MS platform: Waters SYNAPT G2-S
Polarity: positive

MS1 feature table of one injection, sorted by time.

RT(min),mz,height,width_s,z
3.23,291.132,8.8e3,12,-
3.23,330.227,7.6e3,25,-
3.23,449.178,7.4e3,17,-
3.23,387.162,5.3e3,17,-
3.23,247.133,4.2e3,17,-
3.28,454.209,5.2e3,17,-
3.36,345.152,6.6e4,20,-
3.36,385.146,1.4e4,33,1
3.36,473.198,1.3e4,15,1
3.36,287.146,4.2e3,20,-
3.42,269.136,7.5e3,25,-
3.42,221.079,6.0e3,25,-
3.48,411.198,1.3e4,15,1
3.48,332.243,6.4e3,25,-
3.48,450.176,3.0e3,32,-
3.56,425.142,1.6e4,13,-
3.56,342.227,8.4e3,21,-
3.56,225.110,8.3e3,17,-
3.56,330.228,7.0e3,12,-
3.56,367.136,6.8e3,48,-
3.56,130.051,5.4e3,17,-
3.56,209.116,5.2e3,17,-
3.56,302.196,4.0e3,24,-
3.56,407.131,3.1e3,37,-
3.56,191.107,2.9e3,17,-
3.62,267.074,9.1e4,24,-
3.62,115.055,3.0e4,17,-
3.62,359.131,5.7e3,25,-
3.62,274.201,4.4e3,25,-
3.62,471.219,3.0e3,45,-
3.70,130.066,1.1e4,17,-
3.70,423.162,4.0e3,53,-
3.76,383.131,1.6e4,20,1
3.76,473.198,7.3e3,17,-
3.84,131.050,6.0e4,23,-
3.84,483.147,2.8e4,15,1
3.84,425.143,9.3e3,20,-
3.84,118.065,5.3e3,15,-
3.84,443.153,4.0e3,33,-
3.84,271.151,3.3e3,37,-
